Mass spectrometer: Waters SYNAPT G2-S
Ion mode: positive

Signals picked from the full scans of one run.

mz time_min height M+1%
89.099 2.47 1.8e2 -
854.194 2.50 2.8e2 -
333.035 2.50 2.3e2 -
694.201 2.50 2.1e2 -
706.152 2.54 3.6e2 -
519.144 2.54 2.7e2 -
333.070 2.54 1.7e2 -
91.047 2.59 3.6e2 -
504.115 2.59 3.4e2 -
178.867 2.59 3.4e2 -
731.147 2.59 3.1e2 -
213.202 2.59 2.7e2 -
219.182 2.59 2.6e2 -
389.254 2.59 2.4e2 -
368.423 2.59 1.5e2 -
261.126 2.63 3.3e2 -
210.179 2.63 1.8e2 -
467.211 2.66 2.7e2 -
266.996 2.66 2.7e2 -
128.111 2.66 1.7e2 -
544.919 2.72 3.3e2 -
855.193 2.72 2.8e2 -
371.068 2.72 2.8e2 -
207.027 2.72 2.2e2 -
179.028 2.76 3.6e2 -
300.861 2.76 3.1e2 -
164.989 2.81 3.5e2 -
149.016 2.81 3.0e2 -
332.996 2.81 2.5e2 -
342.018 2.81 2.1e2 -
283.045 2.85 3.2e2 -
363.374 2.85 2.6e2 -
517.253 2.85 2.2e2 -
144.975 2.85 1.6e2 -
837.263 2.88 3.3e2 -
928.228 2.88 3.0e2 -
331.208 2.88 2.6e2 -
689.179 2.88 2.0e2 -
1001.245 2.88 1.6e2 -
58.058 2.91 2.7e2 -
773.259 2.91 2.4e2 -
847.285 2.91 1.6e2 -
779.182 2.94 2.8e2 -
75.084 2.98 3.2e2 -
854.198 2.98 2.8e2 -
403.415 2.98 2.7e2 -
228.224 2.98 2.6e2 -
984.296 2.98 2.5e2 -
1133.362 2.98 1.9e2 -
693.204 3.03 3.4e2 -
985.320 3.03 3.1e2 -
332.896 3.07 3.3e2 -
371.064 3.07 3.3e2 -
530.539 3.07 2.6e2 -
1076.269 3.10 3.0e2 -
873.295 3.10 2.9e2 -
911.292 3.13 3.5e2 -
270.312 3.13 3.0e2 -
365.155 3.13 2.5e2 -
364.321 3.13 2.3e2 -
483.185 3.13 1.8e2 -
346.344 3.16 3.3e2 -
519.148 3.16 3.1e2 -
389.398 3.16 2.9e2 -
335.122 3.16 2.5e2 -
256.261 3.16 2.1e2 -
332.721 3.16 1.9e2 -
142.028 3.22 3.5e2 -
1131.345 3.22 3.2e2 -
288.193 3.22 2.5e2 -
500.491 3.25 3.3e2 -
577.138 3.25 2.9e2 -
168.140 3.25 2.8e2 -
233.067 3.25 2.0e2 -
544.917 3.29 3.0e2 -
288.753 3.29 2.9e2 -
489.062 3.29 2.4e2 -
1077.268 3.29 2.3e2 -
431.090 3.32 2.7e2 -
182.051 3.32 2.6e2 -
929.217 3.32 2.3e2 -
60.073 3.35 3.1e2 -
332.867 3.35 3.0e2 -
1133.356 3.35 2.5e2 -
118.079 3.35 2.3e2 -
368.429 3.35 2.2e2 -
360.387 3.35 2.1e2 -
875.291 3.35 2.1e2 -
327.382 3.38 3.5e2 -
416.040 3.38 3.1e2 -
912.286 3.38 2.8e2 -
911.282 3.38 2.5e2 -
763.203 3.38 1.6e2 -
301.072 3.44 3.2e2 -
333.037 3.44 2.8e2 -
155.137 3.44 2.3e2 -
181.102 3.44 2.0e2 -
270.101 3.47 2.6e2 -
853.194 3.47 2.4e2 -
257.229 3.47 2.4e2 -
520.147 3.47 2.2e2 -
837.266 3.51 3.4e2 -
111.084 3.51 3.2e2 -
753.263 3.51 3.0e2 -
333.314 3.51 2.0e2 -
243.284 3.54 2.4e2 -
225.201 3.57 2.6e2 -
158.972 3.57 2.2e2 -
332.298 3.60 3.0e2 -
240.861 3.60 2.7e2 -
149.017 3.60 2.7e2 -
505.111 3.60 1.8e2 -
207.027 3.69 3.2e2 -
333.041 3.69 3.1e2 -
928.223 3.69 2.6e2 -
124.080 3.69 2.4e2 -
430.443 3.69 2.0e2 -
101.942 3.73 2.2e2 -
170.122 3.73 2.0e2 -
1021.341 3.73 1.7e2 -
389.401 3.79 3.2e2 -
213.235 3.79 2.9e2 -
326.963 3.79 2.7e2 -
948.323 3.79 2.6e2 -
332.864 3.79 1.9e2 -
721.524 3.79 1.8e2 -
689.215 3.82 2.9e2 -
472.458 3.82 2.5e2 -
89.100 3.82 2.0e2 -
577.138 3.82 1.9e2 -
104.984 3.88 2.4e2 -
1075.274 3.88 2.3e2 -
773.263 3.88 1.8e2 -
845.728 3.88 1.3e2 -
332.992 3.91 2.9e2 -
332.376 3.91 2.8e2 -
874.302 3.91 2.7e2 -
283.046 3.91 2.6e2 -
445.089 3.91 2.2e2 -
1002.237 3.91 2.1e2 -
440.217 3.94 2.9e2 -
342.015 3.94 2.1e2 -
403.413 3.98 3.0e2 -
331.213 3.98 2.8e2 -
855.203 3.98 1.8e2 -
846.283 3.98 1.6e2 -
1059.338 4.01 3.3e2 -
333.005 4.01 3.0e2 -
259.250 4.01 2.3e2 -
129.095 4.01 1.7e2 -
128.110 4.07 2.9e2 -
297.044 4.07 2.0e2 -
847.284 4.07 1.3e2 -
774.256 4.10 3.1e2 -
715.180 4.10 2.9e2 -
332.666 4.10 1.7e2 -
663.472 4.13 3.2e2 -
985.313 4.13 2.8e2 -
854.196 4.13 2.6e2 -
333.359 4.13 2.2e2 -
58.057 4.13 1.7e2 -
140.101 4.16 1.7e2 -
694.200 4.20 3.4e2 -
409.186 4.20 3.4e2 -
332.584 4.20 3.4e2 -
332.935 4.20 2.9e2 -
416.040 4.20 2.6e2 -
363.373 4.20 2.4e2 -
217.099 4.23 3.2e2 -
408.366 4.23 2.8e2 -
149.017 4.23 2.8e2 -
781.176 4.23 2.8e2 -
187.185 4.23 2.0e2 -
280.245 4.28 3.1e2 -
332.877 4.28 1.8e2 -
177.122 4.28 1.7e2 -
179.029 4.32 3.3e2 -
124.079 4.32 3.2e2 -
371.064 4.32 3.0e2 -
349.185 4.32 2.5e2 -
331.208 4.32 2.3e2 -
178.866 4.32 2.2e2 -
441.304 4.32 1.5e2 -
530.539 4.35 3.3e2 -
321.129 4.35 2.8e2 -
176.121 4.35 2.6e2 -
228.265 4.35 2.1e2 -
333.077 4.35 2.1e2 -
283.044 4.35 1.8e2 -
608.401 4.35 1.4e2 -
376.359 4.38 3.6e2 -
320.293 4.38 1.8e2 -
333.085 4.38 1.7e2 -
417.039 4.38 1.7e2 -
82.990 4.42 1.8e2 -
528.522 4.45 3.1e2 -
364.323 4.45 2.8e2 -
333.052 4.45 2.6e2 -
374.343 4.45 2.5e2 -
243.282 4.45 2.4e2 -
